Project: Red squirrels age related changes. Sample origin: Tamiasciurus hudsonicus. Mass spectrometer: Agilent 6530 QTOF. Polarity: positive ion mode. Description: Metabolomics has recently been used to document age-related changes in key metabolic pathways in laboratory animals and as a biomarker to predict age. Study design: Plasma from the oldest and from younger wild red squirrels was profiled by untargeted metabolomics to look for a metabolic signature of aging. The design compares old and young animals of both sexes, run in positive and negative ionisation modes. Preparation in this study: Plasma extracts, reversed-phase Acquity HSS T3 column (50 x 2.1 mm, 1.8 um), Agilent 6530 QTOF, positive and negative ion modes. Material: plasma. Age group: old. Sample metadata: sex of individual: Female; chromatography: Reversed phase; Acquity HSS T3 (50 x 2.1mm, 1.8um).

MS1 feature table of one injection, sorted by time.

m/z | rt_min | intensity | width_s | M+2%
287.134 | 22.02 | 3.5e3 | 3 | -
280.231 | 22.03 | 5.8e3 | 3 | -
435.285 | 22.03 | 4.5e3 | 9 | -
290.138 | 22.03 | 3.7e3 | 4 | -
509.331 | 22.03 | 1.1e4 | 4 | -
531.333 | 22.03 | 4.6e3 | 3 | -
295.227 | 22.03 | 4.2e3 | 4 | -
260.639 | 22.04 | 1.7e4 | 3 | -
291.647 | 22.04 | 1.1e4 | 3 | -
532.319 | 22.04 | 3.4e3 | 4 | -
863.523 | 22.04 | 3.3e3 | 7 | -
382.271 | 22.05 | 1.8e4 | 5 | -
641.401 | 22.05 | 1.1e4 | 3 | -
325.237 | 22.05 | 8.6e3 | 5 | -
481.318 | 22.05 | 5.7e3 | 3 | -
592.361 | 22.05 | 5.3e3 | 5 | -
501.300 | 22.05 | 4.5e3 | 4 | -
831.571 | 22.05 | 3.9e3 | 3 | -
619.411 | 22.05 | 3.3e3 | 2 | -
305.234 | 22.06 | 7.0e3 | 4 | -
363.294 | 22.06 | 4.5e3 | 4 | -
380.334 | 22.06 | 3.4e3 | 4 | -
371.224 | 22.07 | 2.1e4 | 4 | -
502.297 | 22.07 | 1.3e4 | 3 | -
349.235 | 22.07 | 7.7e3 | 3 | -
738.424 | 22.07 | 6.6e3 | 6 | -
596.355 | 22.07 | 4.4e3 | 4 | -
840.495 | 22.07 | 4.1e3 | 13 | -
716.438 | 22.07 | 3.9e3 | 10 | -
397.238 | 22.07 | 3.7e3 | 3 | -
335.243 | 22.07 | 3.2e3 | 5 | -
184.985 | 22.08 | 2.0e4 | 12 | -
724.439 | 22.08 | 1.5e4 | 3 | 31
323.225 | 22.08 | 1.2e4 | 3 | -
257.211 | 22.08 | 8.3e3 | 4 | -
99.969 | 22.08 | 7.7e3 | 12 | -
331.229 | 22.08 | 6.7e3 | 4 | -
719.464 | 22.08 | 5.5e3 | 8 | -
445.285 | 22.08 | 4.1e3 | 11 | -
907.531 | 22.08 | 3.2e3 | 14 | -
508.339 | 22.08 | 1.2e4 | 4 | -
186.981 | 22.08 | 8.5e3 | 12 | -
746.431 | 22.08 | 8.1e3 | 5 | 51
487.335 | 22.08 | 7.6e3 | 3 | -
377.264 | 22.08 | 5.3e3 | 6 | -
453.289 | 22.08 | 4.4e3 | 6 | -
794.444 | 22.08 | 4.4e3 | 7 | -
308.227 | 22.08 | 3.7e3 | 5 | -
730.432 | 22.08 | 3.6e3 | 7 | -
421.266 | 22.08 | 3.3e3 | 3 | -
398.362 | 22.09 | 1.2e4 | 3 | -
424.363 | 22.09 | 1.1e4 | 5 | -
780.459 | 22.09 | 8.3e3 | 8 | -
407.335 | 22.09 | 7.2e3 | 4 | -
140.994 | 22.09 | 7.1e3 | 12 | -
503.815 | 22.09 | 5.2e3 | 6 | -
467.307 | 22.09 | 4.4e3 | 2 | -
794.454 | 22.09 | 4.1e3 | 4 | 73
399.252 | 22.09 | 4.1e3 | 4 | -
924.530 | 22.09 | 3.9e3 | 16 | -
399.360 | 22.09 | 3.8e3 | 3 | -
454.766 | 22.09 | 3.7e3 | 6 | -
718.436 | 22.09 | 3.7e3 | 11 | -
511.322 | 22.09 | 3.6e3 | 6 | -
770.444 | 22.09 | 3.5e3 | 12 | -
158.998 | 22.09 | 3.5e3 | 12 | -
452.754 | 22.09 | 3.4e3 | 11 | -
451.744 | 22.09 | 3.3e3 | 5 | -
784.442 | 22.09 | 3.3e3 | 6 | 92
460.760 | 22.09 | 3.2e3 | 6 | -
101.965 | 22.09 | 3.2e3 | 12 | -
299.258 | 22.10 | 1.5e4 | 3 | -
492.325 | 22.10 | 1.2e4 | 6 | -
503.317 | 22.10 | 1.1e4 | 5 | -
778.448 | 22.10 | 9.9e3 | 6 | -
145.955 | 22.10 | 9.2e3 | 12 | -
802.455 | 22.10 | 7.6e3 | 3 | -
493.334 | 22.10 | 7.2e3 | 3 | -
441.749 | 22.10 | 6.8e3 | 6 | -
706.406 | 22.10 | 6.1e3 | 2 | -
906.523 | 22.10 | 5.5e3 | 15 | -
908.532 | 22.10 | 5.2e3 | 14 | -
888.547 | 22.10 | 5.2e3 | 20 | -
776.438 | 22.10 | 5.1e3 | 4 | -
444.759 | 22.10 | 5.1e3 | 4 | -
740.431 | 22.10 | 5.0e3 | 9 | -
744.426 | 22.10 | 4.8e3 | 7 | -
415.310 | 22.10 | 4.7e3 | 7 | -
752.436 | 22.10 | 4.6e3 | 7 | 77
734.434 | 22.10 | 4.5e3 | 8 | -
766.440 | 22.10 | 4.3e3 | 6 | -
892.544 | 22.10 | 4.0e3 | 9 | 82
858.515 | 22.10 | 4.0e3 | 29 | -
449.753 | 22.10 | 3.7e3 | 5 | -
828.520 | 22.10 | 3.6e3 | 7 | -
887.544 | 22.10 | 3.5e3 | 15 | -
926.545 | 22.10 | 3.4e3 | 8 | 85
896.520 | 22.10 | 3.4e3 | 15 | -
283.175 | 22.10 | 3.2e3 | 4 | -
768.439 | 22.10 | 3.2e3 | 7 | -
